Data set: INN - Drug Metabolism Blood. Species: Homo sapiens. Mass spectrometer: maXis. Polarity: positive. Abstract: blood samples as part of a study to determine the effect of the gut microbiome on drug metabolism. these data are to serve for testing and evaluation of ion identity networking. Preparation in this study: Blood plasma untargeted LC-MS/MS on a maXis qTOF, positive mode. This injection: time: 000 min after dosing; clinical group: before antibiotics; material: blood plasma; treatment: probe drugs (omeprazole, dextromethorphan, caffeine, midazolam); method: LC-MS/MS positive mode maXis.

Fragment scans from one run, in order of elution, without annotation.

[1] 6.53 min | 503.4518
Product m/z:
503.454 240.822 337.222 264.861 333.288 190.897 483.996 501.386 285.815 111.031 500.350
RA:
1000 124 101 95 92 87 72 72 66 64 61

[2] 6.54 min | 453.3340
Product m/z:
453.338 187.040 284.818 318.959 216.923 82.943 342.766 451.222 310.314 223.097 190.903 188.038 270.315 397.194 451.437 319.149 369.198 313.154
RA:
1000 503 91 82 74 71 67 65 63 62 58 51 49 42 42 40 40 36

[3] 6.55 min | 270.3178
Product m/z:
270.315 195.105
RA:
1000 49

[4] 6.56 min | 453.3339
Product m/z:
453.333 187.039 284.822 414.289 290.796 216.899 282.773 186.949 205.061 450.409 188.038 450.994 384.977 388.982 316.807 393.210
RA:
1000 797 141 81 70 68 68 64 60 58 52 46 44 42 41 35

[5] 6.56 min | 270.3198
Product m/z:
270.319 186.225 85.102 190.003 187.112 208.913 264.947
RA:
1000 123 113 97 68 68 60

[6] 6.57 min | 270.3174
Product m/z:
270.316 132.978
RA:
1000 56

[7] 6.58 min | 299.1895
Product m/z:
253.200 187.232 281.267 226.073 256.268 254.187 255.128 158.956
RA:
1000 738 690 643 619 571 524 452

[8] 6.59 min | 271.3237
Product m/z:
254.251 187.223 186.224 134.999 194.122
RA:
1000 852 770 639 606

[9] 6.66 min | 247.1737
Product m/z:
124.087 125.088 247.170 206.141 80.946 148.090 189.112 107.061 205.001 83.944 190.116 82.942 123.864 235.899 241.875
RA:
1000 142 121 43 31 29 24 22 22 19 18 16 14 12 12

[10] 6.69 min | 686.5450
Product m/z:
317.208 684.730 516.959 684.485 318.213 615.457 223.883 227.016 299.192 226.953 296.867 161.137 342.151 683.381 457.144 683.021 371.111 641.369
RA:
1000 74 70 67 62 62 60 60 59 49 47 46 44 42 41 41 38 38

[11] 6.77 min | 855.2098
Product m/z:
855.202 371.105 372.105 357.068 373.102 355.070 447.110 299.064 445.118 301.060 266.997 225.041 356.076 224.067 430.091 359.031 429.093 283.053
RA:
1000 471 398 390 329 273 260 208 127 125 121 115 113 107 105 99 99 87

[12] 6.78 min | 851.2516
Product m/z:
355.071 371.098 297.082 299.065 445.119 223.061 285.008 372.105 373.103 225.063 266.995 446.120 295.100 429.073 281.053 341.023 359.047 167.045
RA:
1000 850 402 350 302 283 279 233 219 162 160 160 152 148 145 138 129 121

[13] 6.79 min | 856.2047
Product m/z:
856.206 355.072 356.071 343.018 357.067 373.101 445.125 267.018 448.111 431.107 342.019 372.088 374.096 223.068 223.086 818.222 227.133 447.117
RA:
1000 304 297 219 183 171 164 159 145 133 131 124 105 102 102 97 90 90

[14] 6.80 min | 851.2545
Product m/z:
355.070 371.101 445.119 372.106 429.089 356.073 281.054 446.120 184.075 373.103 223.061 519.151 285.010 430.089 301.057 267.003 297.081 448.119
RA:
1000 772 417 416 305 254 250 235 229 167 134 134 126 120 118 117 112 111

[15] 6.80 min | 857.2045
Product m/z:
855.205 373.097 355.071 432.089 359.064 298.085 692.953 197.081 355.805 223.068 200.163 831.831 282.053 361.047 431.092 375.104 854.255 835.220
RA:
1000 145 112 86 83 71 69 65 65 63 61 61 59 59 57 55 55 53

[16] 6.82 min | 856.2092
Product m/z:
856.211 371.104 301.059 355.076 373.082 298.083 521.221 372.115 576.476 373.106 457.212 357.081 267.002 361.024 240.098 445.132 818.217 448.129
RA:
1000 352 216 212 208 197 197 186 182 167 163 144 136 136 133 129 129 121

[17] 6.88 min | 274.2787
Product m/z:
274.277 107.968 257.270 151.150 179.980 255.255
RA:
1000 140 108 91 70 54

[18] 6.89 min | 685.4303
Product m/z:
685.436 317.210 283.126 343.236 683.443 304.259 520.257 644.010 192.124 327.141 608.370 176.048 619.460 620.450 80.946 135.113 519.004 233.210
RA:
1000 112 45 42 41 38 38 38 37 33 33 31 31 31 30 30 30 27

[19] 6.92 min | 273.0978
Product m/z:
254.250 256.269 85.100
RA:
1000 590 459

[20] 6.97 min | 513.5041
Product m/z:
513.509 256.266 283.287 511.374 80.947 200.945 283.262 353.179 251.012 511.448 311.278 275.120 308.962 374.831 215.981 257.267 317.803 268.128
RA:
1000 687 642 567 537 537 507 507 493 493 478 463 403 388 373 358 328 313

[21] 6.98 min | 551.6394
Product m/z:
296.252 549.375 437.203 549.321 210.891 379.102 296.188 101.071 385.160 198.141 313.986 348.911 190.915 321.176 244.844 549.472 216.926 423.389
RA:
1000 681 636 636 545 485 470 454 454 439 424 424 394 348 333 318 303 303

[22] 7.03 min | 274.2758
Product m/z:
274.278 140.070 88.076 240.132 256.268 229.169
RA:
1000 70 57 55 46 35

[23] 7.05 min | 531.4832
Product m/z:
531.476 196.788 312.300 190.970 249.909 190.915 293.958 510.414 529.392 196.873 206.919 352.804 367.189 342.751 296.873 229.094 489.109
RA:
1000 119 110 104 104 101 101 101 101 98 89 89 86 83 76 64 55

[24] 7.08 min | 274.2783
Product m/z:
274.276 255.191 205.023 144.965 254.238
RA:
1000 110 99 90 78

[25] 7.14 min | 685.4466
Product m/z:
685.438 317.208 221.094 373.076 369.361 683.563 429.085 609.396 222.914 355.072 669.171 352.798 677.248 226.954 328.933 547.008 318.221 551.930
RA:
1000 138 51 36 31 29 26 25 24 24 23 22 22 21 21 21 20 19

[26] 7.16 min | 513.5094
Product m/z:
283.264 513.505 228.234 256.270 257.277 443.345 196.139 510.312 255.284 494.132 276.889 226.949 511.417 410.366 511.459 344.986 281.295 409.022
RA:
1000 930 594 343 322 280 245 245 210 203 189 182 182 168 168 161 147 147

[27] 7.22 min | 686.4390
Product m/z:
686.435 317.211 355.072 99.080 158.014 519.266 254.106 429.084 430.111 489.070 672.689 82.883 149.044 233.097 682.096 618.916 604.746 637.997
RA:
1000 156 117 81 77 75 67 61 61 61 61 59 59 59 59 57 55 55

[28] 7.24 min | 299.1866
Product m/z:
299.186 133.086 155.093 253.178 256.268 158.030 252.007 282.269
RA:
1000 128 107 76 73 68 57 44

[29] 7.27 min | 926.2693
Product m/z:
371.102 355.068 356.070 445.119 429.091 446.121 431.084 299.065 372.103 297.082 373.109 281.049 341.022 357.073 447.116 430.086 223.064 519.129
RA:
1000 565 404 397 306 273 261 249 221 209 202 197 197 190 176 171 166 161

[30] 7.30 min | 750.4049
Product m/z:
709.382 711.381 710.389 710.349 712.372 289.852 87.054 616.169 363.899 513.844 663.462 410.838 359.256 215.181 250.830 576.410 694.345 711.306
RA:
1000 415 154 134 134 116 104 94 78 78 78 76 73 71 71 71 71 71

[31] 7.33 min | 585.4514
Product m/z:
585.453 583.543 191.908 186.905 271.144 422.274 324.985 541.358 80.947 101.071 486.363 203.096 582.351 352.891 420.884 381.098 537.538 515.016
RA:
1000 123 116 103 103 98 95 88 85 85 85 83 83 80 80 73 73 68

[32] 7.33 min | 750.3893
Product m/z:
709.376 710.395 711.377 184.076 216.925 185.078 693.353 592.361 747.614 713.404 620.427 287.058 471.143 175.150 710.031 323.283 712.360 489.168
RA:
1000 422 411 259 121 116 107 89 87 85 83 80 80 76 76 74 74 71

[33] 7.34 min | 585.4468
Product m/z:
585.451 299.144 286.148 286.092 132.981 186.884 218.927 282.854 415.243 237.110 334.818 536.766 540.407 383.882 527.089 118.971 309.336 518.954
RA:
1000 91 81 74 70 66 66 64 64 62 62 62 62 58 58 54 54 52

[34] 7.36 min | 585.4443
Product m/z:
585.450 80.948 299.145 226.958 365.027 320.082 82.948 216.922 525.422 310.837 583.279 286.133 459.086 529.374 471.344 492.032 158.966 525.246
RA:
1000 143 91 65 63 54 50 48 46 42 42 41 41 41 40 40 37 37

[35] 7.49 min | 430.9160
Product m/z:
226.949 184.077 296.866 90.978 219.188 288.909 132.015 182.010 425.301 146.940 185.080 158.968 335.919 168.999 221.049 360.944 233.083 275.074
RA:
1000 197 138 135 128 128 117 110 110 103 103 97 93 90 90 83 79 79
